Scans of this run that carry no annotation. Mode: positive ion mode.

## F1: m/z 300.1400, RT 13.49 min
# peak_mz | Int.
283.2338 | 100
282.2765 | 69
130.1514 | 34
114.0499 | 31
264.1173 | 23
241.2609 | 21
255.0440 | 18
145.1574 | 17
116.0241 | 14
201.0236 | 14
180.1223 | 13
186.2108 | 11
272.1716 | 11
236.1276 | 10
220.2267 | 10
219.2607 | 10
268.2141 | 10
245.0288 | 7

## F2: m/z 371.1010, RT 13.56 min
# peak_mz | Int.
285.0099 | 100
355.0703 | 92
266.9992 | 65
281.0510 | 10
149.0451 | 6
299.0623 | 6
268.9782 | 5

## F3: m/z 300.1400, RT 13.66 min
# peak_mz | Int.
283.2086 | 100
282.3298 | 41
264.0320 | 12
114.1037 | 10
252.2792 | 9
212.1180 | 9
167.9903 | 7
257.1960 | 6
146.1835 | 6
197.1780 | 5

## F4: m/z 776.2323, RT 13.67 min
# peak_mz | Int.
184.0734 | 100
355.0698 | 85
341.0181 | 37
281.0508 | 32
285.0096 | 22
223.0636 | 18
299.0621 | 18
359.0290 | 17
267.0001 | 13
149.0450 | 12
225.0407 | 8
723.8693 | 5
371.1006 | 5
268.0688 | 5
321.2383 | 4
546.9307 | 4
185.0760 | 4
528.4418 | 4

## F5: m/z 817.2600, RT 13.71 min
# peak_mz | Int.
282.9268 | 100
535.3834 | 31
557.3864 | 30
575.4630 | 6
799.4004 | 6

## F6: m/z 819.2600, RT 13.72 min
# peak_mz | Int.
282.9985 | 100
283.9703 | 19
559.4440 | 15
537.4647 | 15
285.1063 | 14
536.5198 | 13
558.4395 | 12
734.4178 | 10
801.5934 | 10
759.5559 | 7
557.3135 | 5
800.5477 | 5
683.3855 | 5
576.4676 | 5
761.7475 | 5
758.6579 | 4

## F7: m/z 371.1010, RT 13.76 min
# peak_mz | Int.
285.0097 | 100
355.0704 | 93
266.9991 | 67
281.0511 | 10
149.0447 | 8
299.0636 | 6
268.9793 | 5

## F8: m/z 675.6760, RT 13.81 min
# peak_mz | Int.
184.0733 | 100
338.3423 | 84
321.3150 | 30
303.3035 | 24
185.0765 | 18
458.6901 | 15
565.0312 | 14
163.9063 | 14
352.1740 | 13
225.8426 | 13
195.9952 | 12
601.1376 | 12
117.8942 | 12
276.8575 | 12
488.2422 | 11
218.2637 | 11
348.3266 | 11

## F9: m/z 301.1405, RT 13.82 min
# peak_mz | Int.
301.1380 | 100
240.2050 | 49
283.2115 | 11
197.2183 | 4
284.2134 | 4
245.1429 | 3
189.0235 | 3
241.0038 | 3
227.1499 | 3
239.1612 | 2

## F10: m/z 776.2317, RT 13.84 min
# peak_mz | Int.
184.0734 | 100
355.0706 | 47
439.2845 | 35
281.0512 | 20
341.0177 | 19
299.0619 | 11
223.0627 | 11
359.0276 | 10
285.0102 | 8
376.2909 | 7
266.9974 | 6
185.0774 | 6
429.0923 | 5

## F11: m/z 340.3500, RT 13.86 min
# peak_mz | Int.
323.2500 | 100
305.2294 | 46
322.2250 | 13
304.2693 | 7
303.2546 | 4

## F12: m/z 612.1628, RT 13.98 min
# peak_mz | Int.
355.0701 | 100
281.0514 | 74
223.0639 | 58
299.0618 | 43
225.0431 | 14
297.0825 | 9
285.0099 | 8
207.0322 | 6
266.9993 | 5

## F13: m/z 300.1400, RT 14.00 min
# peak_mz | Int.
283.1593 | 100
282.1581 | 56
240.1026 | 15
264.2547 | 10
241.8868 | 10
164.8605 | 9
205.9554 | 7
200.1095 | 6
123.0136 | 5
181.1863 | 5
285.1499 | 5
272.0247 | 5
265.1794 | 4
136.9735 | 4
257.2592 | 4

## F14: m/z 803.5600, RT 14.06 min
# peak_mz | Int.
219.1944 | 100
220.1850 | 70
786.4689 | 26
221.1670 | 16
785.6002 | 14
730.4096 | 7
203.1647 | 5

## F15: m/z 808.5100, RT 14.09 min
# peak_mz | Int.
808.5152 | 100
370.1742 | 34
589.3451 | 29
371.1773 | 26
152.0070 | 14
588.3419 | 11
219.1747 | 8
590.3483 | 8
241.1568 | 8
220.1780 | 4
242.1601 | 4
372.1797 | 3

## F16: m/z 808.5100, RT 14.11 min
# peak_mz | Int.
589.2515 | 100
370.1353 | 53
588.2935 | 43
371.1133 | 39
590.2271 | 21
241.0950 | 9
372.0786 | 5
242.0854 | 5

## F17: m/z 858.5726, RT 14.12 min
# peak_mz | Int.
640.3035 | 100
422.0024 | 54
840.3163 | 53
822.4622 | 52
604.3896 | 38
841.4086 | 32
774.2916 | 25
442.7366 | 18
622.3576 | 18
535.2053 | 16
773.6272 | 14
798.5196 | 14
799.6937 | 13
522.4001 | 11
797.5960 | 11
713.7180 | 11
605.4820 | 10
809.2112 | 9

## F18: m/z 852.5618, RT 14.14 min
# peak_mz | Int.
634.4199 | 100
792.4767 | 51
460.3199 | 45
835.4692 | 43
635.2571 | 34
834.6185 | 30
767.4785 | 29
794.4759 | 28
746.1763 | 27
285.1688 | 27
818.0616 | 26
816.6685 | 26
695.5223 | 25
824.2160 | 23
195.2306 | 22
694.8864 | 22
685.4659 | 21
793.4029 | 21

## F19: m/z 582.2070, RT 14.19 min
# peak_mz | Int.
533.1387 | 100
237.0651 | 44
532.5125 | 13
371.0878 | 8
311.1069 | 6

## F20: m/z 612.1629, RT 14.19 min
# peak_mz | Int.
355.0704 | 100
223.0639 | 75
281.0514 | 73
299.0621 | 48
225.0431 | 18
285.0103 | 11
207.0327 | 9
297.0826 | 7
266.9988 | 6

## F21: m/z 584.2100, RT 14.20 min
# peak_mz | Int.
237.0797 | 100
239.0763 | 54
238.0802 | 32
313.0958 | 7
311.0985 | 6

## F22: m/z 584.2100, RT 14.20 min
# peak_mz | Int.
534.9417 | 100
236.9864 | 18
238.9768 | 14
237.9937 | 7
372.9984 | 5

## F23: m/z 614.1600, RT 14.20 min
# peak_mz | Int.
357.0683 | 100
223.0639 | 69
281.0512 | 65
355.0700 | 62
283.0482 | 52
299.0614 | 40
225.0588 | 36
301.0596 | 36
356.0705 | 34
282.0515 | 25
224.0640 | 20
300.0613 | 10
207.0333 | 8
336.2196 | 6
201.7909 | 6
512.0727 | 5
92.0452 | 5
131.1735 | 5

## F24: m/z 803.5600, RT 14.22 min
# peak_mz | Int.
219.1029 | 100
220.1317 | 70
786.3990 | 37
221.1982 | 20
730.3252 | 11
785.3290 | 9
203.0409 | 7
204.1602 | 5

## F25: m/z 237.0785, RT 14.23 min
# peak_mz | Int.
104.0546 | 100
219.0898 | 62
179.0500 | 30
146.1601 | 29
159.0824 | 24
73.0610 | 23
177.0727 | 22
122.9782 | 21
171.1632 | 15
152.9830 | 13
125.0765 | 10
201.0898 | 9
89.0332 | 7
161.0309 | 7
105.1124 | 7
191.1729 | 5
172.1635 | 5
167.1118 | 5

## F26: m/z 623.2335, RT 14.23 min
# peak_mz | Int.
511.2627 | 100
416.1832 | 77
455.1999 | 68
415.1784 | 51
225.0670 | 43
229.0988 | 42
567.3307 | 39
239.0836 | 36
240.0855 | 30
434.1576 | 29
394.9101 | 27
181.0847 | 21
97.9554 | 21
95.0858 | 20
132.8560 | 20
191.1591 | 20
575.0228 | 19
255.9844 | 19

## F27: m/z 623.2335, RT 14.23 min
# peak_mz | Int.
567.2090 | 100
416.1833 | 44
337.2320 | 26
415.0938 | 22
511.2616 | 16
313.2478 | 13
239.0503 | 12
566.1810 | 11
605.4238 | 9
417.1055 | 9
563.5099 | 7
565.4126 | 7
538.7788 | 6
295.2456 | 6
162.0048 | 6
503.2474 | 6
229.1780 | 5
339.1551 | 5

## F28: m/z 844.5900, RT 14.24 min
# peak_mz | Int.
788.3500 | 100
785.4838 | 32
826.5491 | 26
759.3732 | 21
784.3013 | 15
787.5055 | 13
801.3958 | 9
564.3129 | 9
827.4187 | 9
810.2410 | 8
654.8773 | 7
732.2972 | 7
799.3644 | 7
792.6795 | 7
398.2946 | 7
501.6818 | 7
795.3643 | 6
221.7896 | 6

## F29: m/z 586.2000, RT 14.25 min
# peak_mz | Int.
239.0766 | 100
237.0799 | 68
238.0806 | 42
240.0775 | 23
241.0727 | 17
313.0959 | 8

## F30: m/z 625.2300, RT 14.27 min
# peak_mz | Int.
387.1999 | 100
569.4102 | 15
568.3400 | 12
313.2604 | 7
337.3046 | 6
367.2418 | 6
540.0938 | 6
607.2993 | 5
590.2029 | 5
564.9921 | 5
395.8719 | 5
331.1721 | 5
314.2602 | 5
341.3442 | 5
598.3111 | 5
330.2451 | 5
193.0643 | 4
621.1063 | 4

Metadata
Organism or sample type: Homo sapiens
MS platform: LTQ Velos ETD
Study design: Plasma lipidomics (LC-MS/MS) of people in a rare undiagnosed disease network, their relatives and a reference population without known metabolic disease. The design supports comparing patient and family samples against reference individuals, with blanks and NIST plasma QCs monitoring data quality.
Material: blood plasma
Method: LC-MS/MS lipidomics positive mode
Clinical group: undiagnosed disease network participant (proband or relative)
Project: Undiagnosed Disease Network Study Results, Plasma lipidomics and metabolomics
